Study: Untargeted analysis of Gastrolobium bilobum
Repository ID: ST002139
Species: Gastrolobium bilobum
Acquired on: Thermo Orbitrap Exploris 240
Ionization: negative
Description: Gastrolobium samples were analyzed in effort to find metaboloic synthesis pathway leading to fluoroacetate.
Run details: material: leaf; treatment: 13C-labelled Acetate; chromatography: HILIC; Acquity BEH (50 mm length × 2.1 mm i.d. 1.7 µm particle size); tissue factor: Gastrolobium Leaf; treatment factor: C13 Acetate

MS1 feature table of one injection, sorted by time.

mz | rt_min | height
296.0736 | 1.75 | 2.9e5
218.0306 | 1.75 | 2.7e5
143.0462 | 1.75 | 2.3e5
421.1352 | 1.75 | 2.1e5
347.0710 | 1.75 | 1.9e5
226.9964 | 1.75 | 1.3e5
185.0222 | 1.75 | 1.2e5
129.9364 | 1.75 | 7.9e4
276.0176 | 1.75 | 7.7e4
100.0041 | 1.75 | 5.8e4
145.9236 | 1.75 | 5.5e4
317.0209 | 1.75 | 5.4e4
68.9957 | 1.75 | 1.4e5
197.0667 | 1.75 | 1.4e5
358.8512 | 1.75 | 9.2e4
411.1065 | 1.75 | 9.0e4
104.9538 | 1.75 | 8.1e4
151.0612 | 1.75 | 7.1e4
182.8967 | 1.75 | 5.8e4
416.8099 | 1.75 | 5.3e4
142.0510 | 1.75 | 1.0e5
187.0378 | 1.75 | 9.0e4
227.0592 | 1.75 | 6.2e4
101.9338 | 1.75 | 5.1e4
93.0079 | 1.76 | 5.0e5
170.8708 | 1.76 | 9.8e4
185.0932 | 1.77 | 6.1e4
280.9084 | 1.77 | 2.8e5
196.9470 | 1.77 | 1.5e5
341.0878 | 1.77 | 2.0e5
426.8386 | 1.77 | 1.2e5
310.1143 | 1.77 | 1.1e5
274.8901 | 1.77 | 8.1e4
338.8670 | 1.77 | 7.4e4
254.9057 | 1.77 | 6.8e4
296.9815 | 1.77 | 1.2e5
348.8959 | 1.78 | 2.2e5
432.8574 | 1.78 | 8.0e4
494.8263 | 1.78 | 5.1e4
89.0244 | 1.78 | 6.2e5
342.8773 | 1.78 | 1.6e5
416.8832 | 1.78 | 1.1e5
227.0540 | 1.78 | 5.7e4
400.8359 | 1.78 | 5.5e4
318.0611 | 1.78 | 8.4e4
161.0455 | 1.79 | 2.0e5
165.0590 | 1.79 | 1.8e5
180.8997 | 1.79 | 1.5e5
350.0718 | 1.79 | 1.5e5
366.0458 | 1.79 | 1.1e5
99.0088 | 1.79 | 1.0e5
163.0523 | 1.79 | 9.5e4
328.0900 | 1.79 | 9.0e4
434.0329 | 1.79 | 8.9e4
317.0209 | 1.79 | 8.1e4
329.0879 | 1.79 | 7.5e4
227.0785 | 1.79 | 6.8e4
345.0800 | 1.79 | 5.7e4
232.9318 | 1.79 | 3.1e5
100.9336 | 1.79 | 3.1e5
187.9418 | 1.79 | 2.9e5
167.0657 | 1.79 | 2.1e5
116.9285 | 1.79 | 1.9e5
191.0198 | 1.79 | 1.8e5
226.9964 | 1.79 | 1.7e5
229.9372 | 1.79 | 1.6e5
68.9957 | 1.79 | 1.5e5
276.0175 | 1.79 | 1.3e5
233.9299 | 1.79 | 1.1e5
210.9692 | 1.79 | 9.2e4
325.1077 | 1.79 | 8.6e4
242.9998 | 1.79 | 6.7e4
237.0252 | 1.79 | 6.4e4
418.0592 | 1.79 | 6.3e4
142.9818 | 1.79 | 2.4e5
356.0989 | 1.79 | 1.8e5
187.0975 | 1.79 | 1.1e5
112.9802 | 1.79 | 5.5e4
160.0615 | 1.79 | 9.0e4
265.1195 | 1.79 | 6.7e4
197.0667 | 1.80 | 5.4e5
187.0379 | 1.80 | 4.9e5
151.0612 | 1.80 | 4.5e5
194.9058 | 1.80 | 1.9e5
389.1122 | 1.80 | 1.4e5
265.0541 | 1.80 | 8.6e4
210.9834 | 1.80 | 7.3e4
371.0982 | 1.80 | 7.0e4
223.9087 | 1.80 | 6.1e4
264.9345 | 1.80 | 3.0e5
189.0349 | 1.80 | 1.8e5
410.8648 | 1.80 | 1.8e5
210.9314 | 1.80 | 1.2e5
484.8706 | 1.80 | 6.7e4
102.9568 | 1.80 | 1.8e5
119.0350 | 1.81 | 5.0e5
443.1196 | 1.81 | 3.7e5
208.9346 | 1.81 | 2.1e5
310.1145 | 1.81 | 1.1e5
88.0040 | 1.81 | 5.9e4
384.0725 | 1.81 | 1.7e5
101.0244 | 1.81 | 1.6e5
202.0740 | 1.81 | 7.6e4
232.7640 | 1.81 | 6.0e4
322.8932 | 1.81 | 5.8e4
294.9825 | 1.81 | 5.1e4
533.1512 | 1.81 | 3.4e5
241.0467 | 1.81 | 3.2e5
523.1224 | 1.81 | 1.9e5
260.0630 | 1.81 | 1.3e5
601.1387 | 1.81 | 7.4e4
525.1200 | 1.81 | 6.2e4
550.1417 | 1.81 | 7.5e4
354.1407 | 1.81 | 7.2e4
305.0126 | 1.81 | 6.8e4
93.0079 | 1.82 | 4.9e5
503.0784 | 1.82 | 9.4e4
192.9288 | 1.82 | 8.4e4
182.9780 | 1.82 | 5.8e4
519.0525 | 1.82 | 5.6e4
435.0910 | 1.82 | 3.0e5
330.1194 | 1.82 | 2.7e5
138.8602 | 1.82 | 1.5e5
366.0961 | 1.82 | 8.9e4
376.1248 | 1.82 | 7.2e4
173.9574 | 1.82 | 6.8e4
513.0338 | 1.82 | 6.7e4
478.8520 | 1.82 | 6.6e4
144.9774 | 1.82 | 3.1e5
98.9719 | 1.82 | 2.5e5
208.9858 | 1.82 | 7.1e4
154.9474 | 1.82 | 6.9e4
393.1154 | 1.82 | 6.3e4
80.9748 | 1.82 | 3.2e5
220.9597 | 1.82 | 9.9e4
235.9536 | 1.82 | 6.4e4
145.0507 | 1.82 | 5.6e4
176.9493 | 1.83 | 6.3e4
227.0607 | 1.83 | 6.2e4
254.0155 | 1.83 | 5.6e4
89.0244 | 1.83 | 6.3e5
182.0459 | 1.83 | 3.2e5
129.0193 | 1.83 | 2.5e5
160.0074 | 1.83 | 1.9e5
174.0170 | 1.83 | 1.0e5
497.0703 | 1.83 | 8.1e4
318.0207 | 1.83 | 7.4e4
481.0964 | 1.83 | 3.5e5
549.0838 | 1.83 | 8.0e4
188.0564 | 1.83 | 1.7e5
173.0092 | 1.83 | 1.3e5
204.0334 | 1.83 | 5.4e4
89.0244 | 1.84 | 6.3e5
155.0098 | 1.84 | 3.5e5
299.0775 | 1.84 | 2.0e5
258.0743 | 1.84 | 1.2e5
174.9540 | 1.84 | 1.0e5
367.0638 | 1.84 | 8.4e4
174.0772 | 1.84 | 7.3e4
111.0200 | 1.84 | 6.7e4
193.0354 | 1.84 | 6.6e4
262.9761 | 1.84 | 6.1e4
345.0828 | 1.84 | 5.8e5
335.0541 | 1.84 | 1.3e5
285.0942 | 1.84 | 8.9e4
289.0598 | 1.84 | 3.6e5
303.0853 | 1.84 | 3.0e5
316.0787 | 1.84 | 1.9e5
330.1043 | 1.84 | 1.5e5
222.0983 | 1.84 | 1.2e5
268.1039 | 1.84 | 1.2e5
423.0908 | 1.84 | 8.6e4
401.1090 | 1.84 | 7.7e4
362.0728 | 1.84 | 7.5e4
218.9634 | 1.84 | 5.4e5
355.1036 | 1.84 | 5.0e5
381.1016 | 1.84 | 2.1e5
227.0554 | 1.84 | 8.2e4
367.0761 | 1.84 | 7.0e4
202.0741 | 1.84 | 6.9e4
144.9918 | 1.84 | 6.5e4
269.0878 | 1.85 | 1.1e5
286.9508 | 1.85 | 9.1e4
305.0823 | 1.85 | 7.9e4
295.1034 | 1.85 | 7.8e4
227.0538 | 1.85 | 7.0e4
200.9530 | 1.85 | 5.9e4
89.0244 | 1.85 | 6.1e5
341.1089 | 1.85 | 1.8e5
331.0802 | 1.85 | 9.4e4
232.9246 | 1.85 | 8.5e4
409.0963 | 1.85 | 7.3e4
172.9579 | 1.85 | 5.6e5
329.0879 | 1.85 | 3.9e5
375.0934 | 1.85 | 2.7e5
393.0805 | 1.85 | 1.3e5
238.9317 | 1.85 | 1.0e5
358.0996 | 1.85 | 7.4e4
371.0984 | 1.85 | 6.4e4
325.0930 | 1.85 | 4.1e5
397.0753 | 1.85 | 1.5e5
365.0644 | 1.85 | 1.2e5
197.9632 | 1.86 | 1.5e5
174.9552 | 1.86 | 8.8e4
207.0663 | 1.86 | 5.5e4
146.9660 | 1.86 | 2.1e5
384.8622 | 1.86 | 8.0e4
285.9085 | 1.86 | 7.5e4
316.8746 | 1.86 | 7.1e4
322.8933 | 1.86 | 6.2e4
390.8807 | 1.86 | 5.8e4
400.0496 | 1.86 | 5.7e4
230.7664 | 1.86 | 5.6e4
383.0598 | 1.86 | 1.9e5
224.8034 | 1.86 | 1.1e5
232.7639 | 1.86 | 9.6e4
182.9780 | 1.86 | 5.5e4
395.8936 | 1.86 | 5.2e4
155.8742 | 1.87 | 2.2e5
157.8720 | 1.87 | 1.4e5
248.8873 | 1.87 | 6.7e4
332.9220 | 1.87 | 2.6e5
226.8012 | 1.87 | 8.5e4
219.9630 | 1.87 | 7.0e4
310.9311 | 1.87 | 5.7e4
273.8912 | 1.87 | 5.5e4
89.0244 | 1.87 | 6.5e5
394.8908 | 1.87 | 4.8e5
234.7615 | 1.87 | 5.8e4
306.9192 | 1.88 | 9.7e4
472.8336 | 1.88 | 6.4e4
327.1297 | 1.88 | 8.3e4
242.9435 | 1.88 | 6.4e4
374.9066 | 1.88 | 6.0e4
343.0458 | 1.88 | 5.2e4
293.0491 | 1.88 | 3.4e5
242.0517 | 1.88 | 1.8e5
57.9757 | 1.88 | 8.8e4
367.9066 | 1.88 | 8.1e4
385.1140 | 1.88 | 7.0e4
230.9698 | 1.88 | 5.0e4
146.9386 | 1.89 | 2.5e5
163.9858 | 1.89 | 8.6e4
254.9604 | 1.89 | 7.9e4
210.8841 | 1.89 | 6.2e4
256.9580 | 1.89 | 6.0e4
109.0407 | 1.89 | 5.3e4
396.8921 | 1.89 | 5.1e4
157.0618 | 1.89 | 2.6e5
462.8783 | 1.89 | 1.6e5
478.8521 | 1.89 | 7.7e4
400.9093 | 1.89 | 1.8e5
244.9854 | 1.89 | 1.6e5
202.0740 | 1.89 | 6.8e4
201.0382 | 1.89 | 5.8e4
326.9034 | 1.89 | 4.5e5
258.9159 | 1.89 | 3.3e5
129.9758 | 1.89 | 3.3e5
126.9050 | 1.89 | 8.7e4
100.9047 | 1.89 | 8.1e4
269.0879 | 1.89 | 7.5e4
275.0886 | 1.89 | 6.2e4
278.9300 | 1.89 | 5.7e4
98.9068 | 1.90 | 2.9e5
142.8967 | 1.90 | 1.2e5
99.0088 | 1.90 | 1.1e5
292.9971 | 1.90 | 8.7e4
174.0772 | 1.90 | 6.0e4
218.0310 | 1.90 | 5.5e4
245.0433 | 1.90 | 5.3e4
102.9021 | 1.90 | 5.1e4
80.9748 | 1.90 | 4.1e5
212.9792 | 1.90 | 2.3e5
180.0595 | 1.90 | 1.8e5
174.9560 | 1.90 | 9.4e4
144.8944 | 1.90 | 6.3e4
147.0299 | 1.90 | 5.5e4
257.0629 | 1.90 | 5.0e4
299.0773 | 1.90 | 5.3e5
133.0507 | 1.90 | 4.1e5
191.0197 | 1.90 | 3.6e5
68.9957 | 1.90 | 3.1e5
161.0456 | 1.90 | 2.9e5
187.9418 | 1.90 | 2.4e5
129.0193 | 1.90 | 2.2e5
191.0561 | 1.90 | 1.7e5
143.0350 | 1.90 | 1.6e5
173.0092 | 1.90 | 1.5e5
229.9372 | 1.90 | 1.2e5
367.0649 | 1.90 | 1.2e5
283.1037 | 1.90 | 9.5e4
188.0564 | 1.90 | 9.5e4
144.9919 | 1.90 | 9.2e4
265.1193 | 1.90 | 9.1e4
165.0405 | 1.90 | 7.5e4
275.9943 | 1.90 | 7.4e4
175.0613 | 1.90 | 7.4e4
261.0617 | 1.90 | 5.1e4
118.9925 | 1.90 | 4.7e5
193.0718 | 1.90 | 3.9e5
491.1408 | 1.90 | 3.4e5
131.0713 | 1.90 | 3.3e5
173.9262 | 1.90 | 2.9e5
299.9192 | 1.90 | 2.5e5
75.0087 | 1.90 | 2.4e5
375.0288 | 1.90 | 1.6e5
149.0456 | 1.90 | 1.3e5
129.9364 | 1.90 | 1.2e5
168.9894 | 1.90 | 9.5e4
307.0411 | 1.90 | 9.3e4
237.0253 | 1.90 | 8.8e4
349.9949 | 1.90 | 8.3e4
145.0507 | 1.90 | 7.9e4
281.0621 | 1.90 | 7.6e4
184.9844 | 1.90 | 6.5e4
111.0087 | 1.90 | 5.9e4
199.0070 | 1.90 | 5.9e4
362.9698 | 1.90 | 6.1e5
160.0615 | 1.90 | 5.7e5
201.1245 | 1.90 | 3.0e5
219.0147 | 1.90 | 1.9e5
245.0780 | 1.90 | 1.8e5
318.9798 | 1.90 | 1.7e5
344.9790 | 1.90 | 1.5e5
332.0157 | 1.90 | 1.1e5
117.0193 | 1.90 | 7.1e4
325.9971 | 1.90 | 6.5e4
186.8881 | 1.90 | 6.1e4
119.0350 | 1.91 | 5.2e5
248.0540 | 1.91 | 4.8e5
316.0415 | 1.91 | 3.3e5
180.0666 | 1.91 | 1.5e5
71.0139 | 1.91 | 1.4e5
59.0138 | 1.91 | 1.3e5
384.0288 | 1.91 | 1.0e5
452.0164 | 1.91 | 1.0e5
400.0028 | 1.91 | 8.0e4
222.0896 | 1.91 | 6.8e4
189.8891 | 1.91 | 5.7e4
228.0489 | 1.91 | 5.6e4
220.0826 | 1.91 | 5.8e5
222.0983 | 1.91 | 5.3e5
268.1039 | 1.91 | 2.8e5
313.1142 | 1.91 | 1.6e5
123.9021 | 1.91 | 1.1e5
227.0585 | 1.91 | 8.9e4
307.0648 | 1.91 | 8.8e4
520.0040 | 1.91 | 7.5e4
192.8904 | 1.91 | 6.9e4
184.8897 | 1.91 | 6.7e4
157.0118 | 1.91 | 6.3e4
468.8966 | 1.91 | 1.5e5
255.0723 | 1.91 | 1.1e5
234.8323 | 1.91 | 1.0e5
536.8838 | 1.91 | 9.2e4
194.9886 | 1.91 | 8.9e4
195.0511 | 1.91 | 8.7e4
530.8658 | 1.91 | 7.7e4
84.9907 | 1.91 | 6.2e4
230.9697 | 1.91 | 1.4e5
346.1257 | 1.91 | 1.3e5
187.8888 | 1.91 | 7.9e4
287.9561 | 1.91 | 5.3e4
190.8883 | 1.92 | 1.2e5
289.9570 | 1.92 | 9.2e4
157.8718 | 1.92 | 5.6e4
604.8717 | 1.92 | 5.3e4
588.8975 | 1.92 | 5.5e5
724.8722 | 1.92 | 2.3e5
690.8788 | 1.92 | 2.0e5
758.8654 | 1.92 | 1.4e5
792.8596 | 1.92 | 1.4e5
826.8537 | 1.92 | 7.2e4
188.8877 | 1.92 | 7.0e4
657.3876 | 1.92 | 6.6e4
283.9581 | 1.92 | 5.4e4
656.8850 | 1.92 | 3.6e5
622.8914 | 1.92 | 1.2e5
860.8480 | 1.92 | 6.1e4
691.3807 | 1.92 | 5.0e4
318.9524 | 1.92 | 6.2e4
334.0756 | 1.93 | 1.5e5
249.9639 | 1.93 | 1.1e5
740.4131 | 1.93 | 6.4e4
256.0594 | 1.93 | 5.1e4
293.1242 | 1.93 | 7.6e4
221.0859 | 1.93 | 5.7e4
299.0984 | 1.93 | 9.8e4
521.9137 | 1.93 | 9.5e4
50.3251 | 1.93 | 5.3e4
329.0880 | 1.94 | 2.2e5
385.9388 | 1.94 | 1.5e5
300.9742 | 1.94 | 6.9e4
163.9857 | 1.94 | 5.3e4
101.0244 | 1.94 | 2.8e5
325.1141 | 1.94 | 1.6e5
146.0459 | 1.94 | 1.0e5
305.0180 | 1.94 | 6.8e4
148.0527 | 1.94 | 6.5e4
172.0615 | 1.94 | 6.4e4
